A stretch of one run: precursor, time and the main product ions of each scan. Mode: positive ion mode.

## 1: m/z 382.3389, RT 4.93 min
82.9428  619, 127.0306  904, 145.0453  999, 149.0970  713, 155.0292  595, 175.0092  595, 257.8438  595, 338.7290  619, 338.9494  452, 360.2491  761, 363.1435  523, 363.3189  928, 365.2972  666

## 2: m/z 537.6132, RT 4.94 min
120.9881  68, 246.0146  71, 250.9425  120, 263.1316  114, 281.0511  68, 282.2788  58, 282.9006  61, 288.8381  111, 309.1956  101, 472.1675  86, 476.1392  77, 524.4453  104, 537.6141  999

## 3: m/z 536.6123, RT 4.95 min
80.9467  56, 203.0946  58, 210.9321  90, 257.8535  56, 274.2673  83, 294.7854  63, 299.0602  74, 306.8673  69, 359.2834  63, 359.9655  60, 378.2512  92, 391.1466  67, 400.8067  94, 423.8763  58, 475.3665  58, 483.1204  58, 495.8857  92, 501.1844  60, 504.2327  85, 534.3745  74, 534.4568  101, 536.6136  999

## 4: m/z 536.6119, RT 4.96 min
90.9776  71, 160.9299  49, 164.9233  35, 267.8721  89, 281.8447  51, 316.7962  58, 360.2286  44, 381.3229  53, 435.0924  80, 450.1686  53, 471.1393  53, 477.1158  40, 534.6101  55, 536.6127  999

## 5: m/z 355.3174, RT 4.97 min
75.0269  94, 95.0148  234, 97.1022  107, 99.0638  285, 100.0625  163, 113.0794  341, 129.0713  114, 131.0903  147, 145.1084  86, 147.0852  86, 148.0819  117, 175.1194  125, 198.8313  86, 199.1572  89, 295.1233  81, 296.2997  104, 313.2952  376, 315.2913  81, 331.3033  999, 332.3035  275, 334.7943  86, 349.3148  389

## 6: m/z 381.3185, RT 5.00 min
82.9440  632, 122.9791  301, 127.0314  999, 145.0421  264, 145.0710  198, 192.1855  264, 291.2474  292, 312.1528  330, 318.1828  226, 335.2870  367, 347.2937  424, 348.2979  226, 363.2860  226, 363.3830  217, 365.3476  320

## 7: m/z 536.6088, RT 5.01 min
135.0021  76, 147.0507  79, 163.0374  79, 216.9169  90, 262.9223  171, 281.0768  71, 282.2929  128, 284.3289  76, 339.0073  57, 345.1288  60, 362.2495  76, 368.7593  95, 373.8441  147, 424.6883  57, 438.8193  139, 456.2449  73, 461.3197  54, 473.2097  52, 492.9189  46, 494.1342  98, 516.4261  71, 536.6124  999

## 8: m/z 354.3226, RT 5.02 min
75.0246  89, 77.0050  148, 99.0571  101, 101.0449  108, 117.0758  224, 127.0959  93, 135.0757  96, 147.0834  231, 167.1749  89, 181.1942  93, 241.1551  96, 244.2179  93, 263.2216  121, 267.8171  103, 313.2932  559, 314.0816  116, 314.2898  128, 331.3013  999, 332.3076  753, 333.3006  244, 349.3078  96, 354.3227  684

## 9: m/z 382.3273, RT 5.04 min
127.0290  112, 131.0083  183, 249.2215  112, 256.8536  189, 288.1315  165, 297.2048  100, 330.7234  201, 344.2066  118, 365.2112  95, 365.2986  148, 380.1088  148, 382.3312  999

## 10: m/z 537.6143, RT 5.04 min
123.0864  176, 221.9249  90, 253.1027  96, 265.0210  86, 282.2794  70, 283.2975  163, 289.2129  56, 291.1473  113, 332.8366  86, 333.8606  93, 373.2326  66, 400.8131  66, 416.9543  60, 439.6904  66, 464.8739  80, 485.2222  106, 534.3748  80, 535.3856  83, 537.6179  999

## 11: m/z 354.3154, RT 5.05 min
77.0044  152, 86.0919  61, 93.0321  65, 94.0394  61, 95.0156  82, 99.0641  65, 128.0981  61, 131.0859  67, 147.0849  223, 158.9649  68, 163.1171  84, 170.9817  63, 174.1399  61, 185.0109  74, 216.9150  86, 295.2824  205, 312.2773  65, 313.2933  318, 314.2979  204, 331.3041  999, 332.3048  166, 335.2147  68

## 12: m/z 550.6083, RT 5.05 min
80.9470  999, 140.9007  500, 154.9891  842, 179.0704  736, 199.0694  631, 244.8468  999, 298.3585  947, 329.8730  842, 374.7221  631, 377.7651  552, 379.0529  868, 404.2075  500, 413.1845  579, 451.3333  868, 453.1750  736, 463.8562  500, 480.2678  710, 489.3529  552, 492.2965  736, 493.2471  500, 508.4733  683, 522.2037  631

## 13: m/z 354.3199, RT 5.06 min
77.0039  108, 95.0161  127, 97.0473  86, 98.0434  91, 101.0427  84, 111.0665  105, 113.0737  88, 117.0759  253, 121.0658  81, 129.0738  165, 131.0924  272, 147.0875  129, 148.9819  108, 295.2846  234, 296.2806  110, 313.2922  500, 314.2987  241, 327.1785  96, 331.3072  999, 332.3023  275, 349.3104  146, 354.3196  607

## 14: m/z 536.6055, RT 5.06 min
80.9466  128, 82.9449  38, 187.9968  48, 206.8920  57, 245.9111  62, 245.9502  50, 253.0791  45, 256.8177  30, 282.2750  33, 284.3324  67, 285.0137  45, 299.1257  63, 306.8539  65, 531.1414  27, 536.6100  999

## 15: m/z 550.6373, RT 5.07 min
156.0404  79, 190.9215  43, 207.0546  75, 225.0412  75, 226.9474  73, 299.3455  49, 368.7165  79, 376.1230  47, 437.7794  36, 513.3739  43, 547.4287  73, 548.6207  49, 550.6291  999

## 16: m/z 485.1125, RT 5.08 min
138.9049  22, 158.9660  33, 196.8744  19, 197.1023  33, 209.0266  32, 283.1837  29, 312.2556  32, 314.7829  24, 350.2811  25, 353.2887  28, 360.8488  28, 369.2821  41, 371.7095  26, 389.0119  29, 412.2505  29, 431.3075  22, 442.9944  22, 443.2191  29, 449.2890  26, 476.2025  29, 483.4322  19, 485.1158  999

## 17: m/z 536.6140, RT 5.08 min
80.9484  27, 83.0236  43, 195.9543  40, 281.3062  35, 284.2997  52, 293.9041  29, 297.0797  26, 297.9078  44, 299.3055  43, 314.7034  92, 320.8080  47, 360.7610  24, 367.2757  60, 405.1734  38, 530.8799  29, 533.8237  35, 536.6117  999

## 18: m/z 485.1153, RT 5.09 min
162.9976  15, 167.0569  19, 276.8825  15, 288.9206  17, 304.9160  15, 325.2025  15, 350.6695  27, 352.7763  12, 374.0990  13, 375.1102  16, 423.1352  15, 433.1290  52, 441.2932  21, 442.9632  17, 459.3098  20, 465.3670  24, 482.5486  13, 485.1155  999

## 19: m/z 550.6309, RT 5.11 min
107.9724  96, 179.9205  45, 208.9707  66, 209.0108  85, 256.8291  45, 262.8423  90, 266.8542  82, 270.3229  122, 298.3435  133, 310.7957  48, 316.7853  45, 368.7971  64, 430.7051  56, 480.1260  58, 490.0474  64, 491.2872  61, 550.6262  999

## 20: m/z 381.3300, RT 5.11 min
243.8392  42, 259.2457  27, 303.9829  53, 315.0458  65, 322.9083  50, 345.2614  31, 360.1889  30, 363.3176  74, 366.0586  34, 379.2355  65, 381.3299  999

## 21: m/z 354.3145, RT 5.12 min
75.0266  52, 77.0060  152, 93.0445  50, 95.0141  178, 99.0615  52, 117.0744  70, 129.0700  63, 131.0888  117, 135.0842  68, 146.8299  55, 147.0847  222, 153.1690  65, 161.1051  53, 242.8488  55, 295.2847  75, 303.2710  65, 313.2933  115, 331.3074  999, 331.7632  53, 332.3073  168, 343.2644  63, 349.3092  97

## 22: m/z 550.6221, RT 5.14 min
158.9536  76, 230.8325  55, 231.9770  59, 240.9674  97, 298.3435  63, 326.7448  38, 348.9039  57, 359.1458  49, 417.8359  65, 477.3732  65, 480.8018  57, 487.4376  42, 489.1268  38, 494.9954  82, 547.3274  53, 547.3635  80, 549.0989  55, 550.6282  999

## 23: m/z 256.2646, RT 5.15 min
77.0040  45, 80.9495  37, 123.0597  38, 150.9529  34, 185.8904  45, 198.8616  27, 201.2008  24, 213.0383  41, 220.1292  44, 240.9401  23, 256.2662  999

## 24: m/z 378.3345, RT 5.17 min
80.9493  482, 109.1017  999, 111.0380  913, 125.0536  396, 127.1446  516, 142.9014  396, 226.8520  534, 230.9178  413, 242.8450  516, 271.8747  551, 319.1620  500, 329.1944  500, 336.1848  637, 350.1545  293, 363.3254  327

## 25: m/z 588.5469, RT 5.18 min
178.0569  111, 198.8611  157, 202.9592  116, 214.1201  166, 256.8156  120, 318.9846  166, 329.1352  116, 332.0931  111, 342.8919  148, 352.2212  120, 359.2220  139, 392.3118  139, 409.1292  74, 441.2271  97, 469.8616  97, 516.9604  83, 529.3848  129, 558.0040  111, 583.7808  97, 585.4464  125, 586.0652  134, 588.5543  999

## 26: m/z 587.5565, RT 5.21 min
80.9469  41, 140.9004  81, 171.1039  98, 254.8204  67, 256.8073  38, 259.9438  55, 264.8598  60, 303.0185  53, 318.7887  91, 336.8493  45, 338.9257  53, 413.9904  48, 438.7721  55, 528.7347  41, 586.0494  50, 587.5518  999

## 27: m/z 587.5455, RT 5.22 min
97.0272  809, 200.8571  619, 207.0586  523, 207.9711  547, 237.1055  476, 285.9068  785, 304.2708  999, 305.7697  428, 320.8218  405, 333.2711  523, 342.2292  881, 353.2953  619, 360.1793  500, 388.7277  666, 402.7557  595, 473.8482  500, 519.1093  785, 558.0036  619, 579.0513  405, 582.6593  547, 584.8851  428, 585.2103  714

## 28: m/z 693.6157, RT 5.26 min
80.9422  96, 146.0996  117, 252.9884  124, 283.0172  141, 348.9180  89, 403.7671  113, 406.2061  113, 456.7413  86, 478.6808  110, 507.3831  130, 509.2429  76, 549.3318  127, 559.3172  124, 565.7975  72, 633.6281  141, 636.1167  86, 637.1133  110, 654.4749  79, 671.6179  103, 675.6033  244, 676.6039  227, 693.6130  999

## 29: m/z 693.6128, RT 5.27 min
181.0827  75, 223.9680  114, 250.1111  61, 264.9241  70, 268.2784  103, 294.8101  109, 391.2964  59, 404.8661  67, 436.8271  67, 439.3481  87, 440.3271  78, 447.7937  70, 469.0656  87, 472.9234  59, 479.2892  73, 574.1447  64, 655.1168  64, 675.5923  212, 676.6185  78, 677.6354  98, 680.3629  137, 693.6138  999

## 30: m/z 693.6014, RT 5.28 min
311.2968  999, 314.7546  465, 342.6827  500, 354.9734  329, 427.8166  284, 467.0893  204, 508.7722  216, 509.1215  363, 524.9089  363, 540.7668  238, 553.1803  397, 553.2539  250, 554.6633  397, 594.6464  386, 625.0656  295, 635.3492  238, 650.0106  329, 654.9861  352, 675.5910  227, 676.6091  284, 677.6106  250, 678.6332  397

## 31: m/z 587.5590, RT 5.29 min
107.0997  250, 219.0065  211, 240.8407  195, 256.8218  219, 266.8417  164, 266.9186  281, 271.9254  273, 317.1359  219, 353.2691  297, 430.8793  390, 475.2416  219, 481.0111  320, 515.3392  140, 534.5887  226, 554.2375  156, 565.2592  242, 572.3718  187, 585.3211  180, 585.5164  156, 586.0485  999

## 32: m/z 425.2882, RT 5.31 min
181.0901  78, 206.9427  101, 254.8284  60, 254.9919  87, 273.0734  76, 313.8289  51, 385.2000  73, 387.2432  67, 387.9627  37, 407.3748  53, 423.2813  99, 425.2869  999

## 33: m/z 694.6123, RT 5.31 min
251.0954  149, 280.0133  102, 303.9724  98, 361.0316  128, 382.1836  120, 399.0778  188, 416.1326  137, 439.3073  98, 440.3279  94, 567.1078  98, 580.5538  149, 584.0088  98, 584.9337  196, 586.5369  120, 601.2792  107, 611.8746  179, 624.0327  90, 675.6022  290, 679.5939  154, 681.5991  141, 693.0129  102, 694.6220  999

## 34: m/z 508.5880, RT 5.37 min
184.8885  96, 190.9095  102, 198.8657  85, 207.1011  93, 246.9367  76, 247.9339  68, 283.2677  110, 284.9210  85, 295.1150  135, 304.9587  79, 305.2414  90, 312.8043  90, 328.9073  65, 336.1143  104, 353.2234  138, 368.3004  76, 388.7226  107, 393.3046  90, 461.2054  96, 472.3679  71, 482.2654  76, 508.5889  999

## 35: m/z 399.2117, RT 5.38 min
80.9493  138, 140.0689  47, 149.9850  44, 156.1397  39, 179.9738  73, 240.8475  71, 264.0222  47, 264.8579  34, 283.2625  71, 302.8107  70, 312.2986  45, 328.1626  45, 339.0048  44, 358.3010  55, 358.8810  45, 359.2356  34, 367.9992  58, 375.7814  54, 397.3223  70, 399.2119  999

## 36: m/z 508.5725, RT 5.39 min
111.1148  882, 177.0916  999, 180.0372  647, 193.0408  549, 214.9088  372, 242.8454  823, 266.2280  843, 281.2980  568, 283.2580  431, 351.0801  588, 378.2664  588, 389.2638  568, 416.1114  862, 462.1664  451, 495.2934  392, 505.3661  392, 506.2764  470

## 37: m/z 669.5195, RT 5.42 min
107.0882  126, 156.9896  97, 173.0723  100, 178.9997  90, 181.9948  110, 311.2924  119, 336.0769  90, 339.2232  103, 384.3314  110, 459.0606  90, 507.4163  409, 508.4052  151, 568.6385  126, 585.1862  93, 609.6797  110, 612.4081  106, 622.0795  129, 643.5988  100, 644.5942  145, 666.6357  180, 667.6304  210, 669.5204  999

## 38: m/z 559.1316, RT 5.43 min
223.0591  15, 225.0562  14, 225.0665  16, 226.0621  10, 227.0497  19, 281.0582  10, 284.0313  12, 299.0777  13, 355.0752  13, 356.0687  18, 372.0926  9, 373.0992  12, 445.1190  16, 475.1319  10, 478.1013  14, 511.1750  10, 513.1279  9, 519.4048  11, 543.3827  13, 548.5718  10, 557.3519  11, 559.1335  999

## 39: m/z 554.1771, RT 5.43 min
207.0275  119, 223.0654  555, 224.0654  209, 225.0476  295, 281.0531  281, 285.0067  96, 286.0112  80, 288.9445  69, 297.0872  220, 298.3502  74, 299.0627  190, 355.0753  300, 356.0745  162, 357.0699  302, 371.1066  999, 372.1040  253, 373.0981  68, 445.1176  83, 447.1093  83, 550.6462  148, 551.6318  620, 552.6295  99

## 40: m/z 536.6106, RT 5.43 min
202.9695  22, 223.0633  178, 224.0423  27, 267.0000  47, 281.0591  36, 282.2756  24, 284.3311  40, 285.0088  71, 299.0638  56, 307.1194  24, 333.2878  25, 355.0697  189, 356.0736  73, 359.0656  41, 363.1715  34, 371.1053  109, 372.1037  31, 419.2410  49, 497.2796  91, 515.2973  24, 523.5101  31, 536.6140  999

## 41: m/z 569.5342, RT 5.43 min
113.0568  61, 167.2101  59, 283.2849  61, 284.2819  83, 298.2281  49, 300.3041  54, 303.9030  47, 310.3105  45, 311.3276  64, 318.3133  90, 369.2781  56, 373.1676  56, 478.3008  45, 485.2856  47, 510.2197  45, 549.3798  52, 551.5214  104, 552.5383  54, 553.5017  97, 566.5701  219, 566.6252  116, 569.5363  999

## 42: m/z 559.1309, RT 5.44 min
187.9970  38, 208.1272  23, 225.0713  64, 238.9362  28, 252.8798  38, 282.2704  33, 287.0033  25, 301.0502  28, 301.2134  52, 311.2990  30, 356.3313  43, 357.0644  45, 372.1167  27, 373.1042  39, 373.7168  39, 374.0931  24, 467.1437  24, 504.1601  23, 519.2623  32, 527.4191  26, 555.4601  30, 559.1296  999

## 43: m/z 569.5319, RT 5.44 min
117.0373  43, 132.9908  52, 196.8669  39, 262.1863  63, 265.1151  44, 281.2926  56, 283.2805  75, 284.3018  36, 310.3075  66, 328.3391  78, 343.8772  39, 351.3238  34, 352.7805  38, 372.7232  58, 382.7921  47, 443.2112  40, 533.0354  74, 551.5170  50, 552.5420  52, 566.5613  137, 567.4411  38, 569.5331  999

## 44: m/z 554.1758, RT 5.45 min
207.0443  117, 223.0557  84, 224.0591  224, 268.9981  97, 281.0530  120, 299.0695  114, 299.3135  156, 300.0812  91, 300.3541  136, 331.3074  107, 355.0701  162, 356.0710  217, 371.0949  172, 373.2381  123, 445.1031  94, 448.1141  114, 479.3435  130, 490.1188  94, 550.6303  295, 551.3389  114, 551.6313  999, 552.6263  428

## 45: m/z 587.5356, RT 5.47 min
82.9454  820, 131.0034  845, 191.9076  666, 221.0066  615, 263.1595  999, 291.1642  564, 349.2745  666, 368.8842  717, 371.0270  589, 372.7474  794, 387.9169  564, 438.1995  717, 447.6940  640, 458.2953  743, 478.6612  999, 479.0540  845, 541.0175  640, 543.8000  666, 567.1243  820, 573.2023  768, 585.4742  743, 585.5979  973

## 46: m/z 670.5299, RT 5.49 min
153.0060  180, 169.0273  110, 249.0655  133, 256.9659  120, 283.2803  189, 311.3090  193, 339.2329  493, 372.1125  175, 391.3252  115, 399.2013  143, 417.3381  166, 446.2215  161, 504.1740  147, 507.4168  230, 548.5728  175, 606.2701  110, 644.5941  129, 651.5176  120, 652.5118  157, 666.4434  152, 668.6449  193, 670.5244  999

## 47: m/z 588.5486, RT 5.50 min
87.0450  50, 217.1225  38, 241.9613  29, 243.8525  25, 274.9333  31, 305.2142  25, 344.7851  67, 372.8697  31, 458.7021  45, 502.9998  59, 504.6649  44, 532.1718  37, 533.2695  59, 564.7579  38, 585.3035  43, 586.0555  91, 588.5552  999

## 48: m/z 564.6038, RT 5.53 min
97.0254  108, 204.0906  80, 267.2675  70, 278.8122  80, 281.2893  315, 282.2784  614, 283.2892  125, 299.3040  403, 300.3055  78, 309.3326  100, 310.3129  619, 310.3537  75, 310.8616  75, 311.3197  190, 312.3319  175, 327.3375  356, 373.2492  70, 489.2842  70, 490.3001  93, 561.4180  90, 562.1364  120, 564.6121  999

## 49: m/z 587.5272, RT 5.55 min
98.9181  500, 162.0972  540, 183.0710  959, 201.0970  599, 247.0552  420, 310.0841  459, 357.1499  440, 381.3028  459, 387.2735  999, 396.7875  699, 415.2348  899, 429.2993  440, 442.3245  699, 447.2907  540, 455.9897  480, 475.1780  540, 514.1971  520, 525.4057  840, 541.1028  660, 545.0668  480, 551.7776  599, 560.0194  559

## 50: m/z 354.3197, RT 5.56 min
80.9468  153, 95.0209  184, 101.0423  169, 113.0807  291, 121.0403  118, 121.0670  92, 127.0948  115, 129.0723  273, 139.1488  125, 147.0849  268, 172.1152  87, 173.1220  95, 271.2392  176, 295.2814  138, 313.2922  450, 314.2973  153, 331.1602  89, 331.3059  999, 332.3015  225, 349.3101  186, 350.3176  140, 354.3154  340

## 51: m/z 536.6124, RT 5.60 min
80.9475  22, 82.9116  16, 179.0606  12, 216.9207  11, 240.1895  13, 263.1986  11, 279.1918  12, 282.2774  11, 284.3293  11, 299.3183  11, 359.6973  10, 361.9114  12, 363.1658  16, 367.2010  12, 382.4427  13, 401.8733  12, 451.7984  12, 467.4350  14, 477.3225  11, 533.4667  14, 534.5888  25, 536.6138  999

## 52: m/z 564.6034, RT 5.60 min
181.0874  54, 233.1178  75, 272.1698  66, 281.2985  61, 281.8341  63, 282.2782  270, 293.1743  63, 309.3276  111, 310.3064  327, 311.0685  54, 311.3159  56, 318.9692  70, 321.2477  52, 327.3375  110, 331.3056  56, 368.7671  85, 372.7317  75, 413.1195  63, 561.4329  63, 562.3759  57, 562.6305  56, 564.6097  999

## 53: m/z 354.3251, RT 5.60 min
75.0262  57, 111.0673  62, 113.0782  66, 115.0735  62, 117.0727  102, 118.0740  75, 127.0954  82, 131.0879  62, 133.0877  115, 147.0772  62, 148.0907  62, 216.8713  62, 245.2194  77, 261.2131  80, 267.2496  69, 313.2919  712, 314.2925  172, 331.0430  91, 331.3044  999, 332.3065  104, 349.3109  263, 352.1910  60

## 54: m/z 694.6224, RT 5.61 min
156.9967  74, 247.0934  69, 308.8639  65, 323.2509  76, 353.1624  85, 439.2955  98, 462.1963  71, 503.1958  67, 515.1077  94, 519.2828  67, 536.1609  98, 550.4902  69, 551.5208  83, 566.1202  74, 621.4762  62, 675.6035  234, 676.6080  83, 687.6190  91, 691.2888  78, 691.4937  80, 692.4551  74, 694.6165  999

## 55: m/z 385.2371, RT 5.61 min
82.9387  62, 200.1995  65, 223.0660  50, 300.1733  125, 303.3166  90, 309.7245  60, 312.2419  162, 338.3424  122, 353.0229  57, 353.0493  57, 382.7530  67, 383.1799  87, 383.3278  207, 385.2389  999

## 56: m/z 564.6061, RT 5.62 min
123.0815  64, 177.1127  66, 208.9941  74, 258.8220  78, 270.9893  62, 281.3074  60, 282.2827  193, 283.2843  76, 299.3091  225, 309.2091  66, 309.3248  209, 310.3134  320, 328.3353  96, 332.2924  56, 339.1561  68, 348.7839  68, 357.1476  68, 437.8429  58, 473.2082  117, 524.4105  62, 545.5191  82, 564.6099  999

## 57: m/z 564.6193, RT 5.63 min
98.9051  44, 155.0145  34, 254.9180  38, 281.3000  84, 282.2797  100, 283.2848  114, 284.8217  49, 299.3033  171, 309.3188  81, 310.3130  192, 312.3256  65, 327.3371  90, 329.2858  46, 503.2608  57, 507.3326  37, 517.3455  34, 550.2213  44, 561.3765  44, 561.4097  34, 562.1279  46, 562.4714  44, 564.6143  999

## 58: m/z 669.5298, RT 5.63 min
129.1310  76, 221.1470  83, 283.2628  95, 284.2604  86, 302.8130  91, 311.2960  293, 313.2999  93, 339.2293  248, 392.3091  93, 502.8708  83, 506.6650  69, 507.4132  336, 590.9974  81, 644.5750  69, 645.5782  93, 651.5018  67, 655.5012  69, 666.4848  69, 666.6513  138, 667.5211  76, 667.6393  93, 669.5283  999

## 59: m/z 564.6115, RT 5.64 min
80.9474  33, 183.8708  38, 255.9790  36, 280.9123  35, 281.2958  82, 282.2824  197, 289.2686  48, 299.3112  81, 300.3057  39, 309.3329  49, 310.3086  106, 311.3084  81, 312.3258  108, 327.3429  108, 346.7835  35, 377.2745  43, 387.7952  43, 392.9279  38, 492.8204  43, 561.4233  51, 562.1386  44, 564.6068  999

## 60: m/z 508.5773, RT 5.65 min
80.9473  45, 115.0414  65, 180.1083  35, 206.9502  40, 237.1862  37, 240.1065  108, 243.8492  28, 253.2775  75, 256.2607  86, 286.7893  45, 289.2195  42, 409.1984  38, 447.9561  49, 488.3029  31, 489.7942  33, 508.5796  999

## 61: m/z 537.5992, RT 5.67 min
90.9749  454, 133.1003  378, 141.8687  681, 170.0326  575, 224.0585  575, 237.2613  454, 257.2607  424, 261.8292  590, 266.8486  454, 271.3252  424, 282.2780  696, 284.3284  394, 285.3464  515, 299.3197  605, 302.8033  378, 311.2907  742, 318.7982  500, 363.1807  515, 383.2795  500, 449.9619  651, 489.8141  469, 535.6024  999

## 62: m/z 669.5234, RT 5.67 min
107.9679  106, 149.0439  97, 188.9411  109, 205.1223  112, 284.8087  91, 311.2880  144, 312.3108  134, 339.2235  112, 355.0752  222, 391.3034  269, 392.2989  109, 404.2810  115, 412.2408  94, 507.4146  262, 508.4139  181, 523.3761  184, 587.5774  100, 643.5905  103, 651.5134  137, 653.4854  140, 667.6357  244, 669.5204  999

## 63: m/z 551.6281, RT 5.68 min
198.9699  47, 282.0132  29, 283.0015  29, 298.3393  55, 304.9257  36, 335.1859  26, 352.8832  33, 355.0759  27, 356.7979  25, 377.2279  29, 383.3014  26, 413.0056  36, 417.2245  32, 462.2574  26, 464.8061  43, 481.4436  33, 507.2904  31, 513.2012  29, 516.1085  30, 532.5134  32, 549.6125  47, 551.6360  999

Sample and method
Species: Homo sapiens
Instrument: maXis
Sample: run type: standard
Study: DrugMetabolism
Repository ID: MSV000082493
